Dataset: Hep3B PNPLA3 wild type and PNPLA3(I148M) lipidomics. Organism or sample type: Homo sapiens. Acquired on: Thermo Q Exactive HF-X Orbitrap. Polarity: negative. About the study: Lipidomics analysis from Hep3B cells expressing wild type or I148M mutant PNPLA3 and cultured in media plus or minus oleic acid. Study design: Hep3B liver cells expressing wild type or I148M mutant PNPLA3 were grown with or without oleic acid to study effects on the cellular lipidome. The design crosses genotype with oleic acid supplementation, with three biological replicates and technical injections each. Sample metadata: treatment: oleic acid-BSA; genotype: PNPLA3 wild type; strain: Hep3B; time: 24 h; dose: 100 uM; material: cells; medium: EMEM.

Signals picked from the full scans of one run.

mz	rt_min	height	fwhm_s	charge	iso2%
920.5643	11.92	1.0e5	17	-	-
797.1804	11.92	6.9e4	3	-	-
863.6003	11.92	6.9e4	12	-	-
705.5206	11.92	6.6e4	11	-	-
1099.2722	11.93	1.0e5	7	-	-
482.4659	11.93	7.1e4	13	-	-
1524.0966	11.93	4.8e4	8	-	-
248.9526	11.93	4.1e4	4	-	-
810.5656	11.95	2.2e5	15	-	-
869.5528	11.95	1.2e5	10	-	-
483.4418	11.95	1.0e5	60	-	-
757.5585	11.95	7.8e4	12	-	-
812.5807	11.95	6.1e4	6	-	-
849.5496	11.96	3.8e5	8	-	-
875.5669	11.96	3.3e5	6	1	-
922.5795	11.96	2.0e5	21	1	-
1537.1106	11.96	8.8e4	20	-	-
1507.0560	11.96	8.4e4	4	-	-
770.4963	11.96	7.0e4	14	-	-
815.6474	11.96	5.2e4	10	-	-
913.5791	11.97	3.5e5	9	1	-
870.4811	11.97	1.1e5	10	-	-
1510.0829	11.97	7.9e4	5	1	99
843.5361	11.97	7.4e4	8	-	-
851.6275	11.97	6.8e4	13	-	-
819.5871	11.99	2.1e5	17	-	-
220.8770	11.99	8.5e4	12	-	-
798.5365	11.99	8.3e4	17	-	-
1548.1100	11.99	7.6e4	25	1	75
764.1453	11.99	6.2e4	3	-	-
811.5757	12.00	1.4e5	38	-	-
1532.0669	12.00	1.3e5	7	1	-
244.9851	12.00	1.2e5	52	-	-
1530.0526	12.00	9.2e4	5	1	-
848.4854	12.00	7.4e4	4	-	-
302.8281	12.00	6.7e4	6	-	-
221.8918	12.00	4.8e4	3	-	-
645.1507	12.00	4.2e4	8	-	-
955.5527	12.02	3.7e5	7	1	-
762.5999	12.02	2.8e5	29	-	-
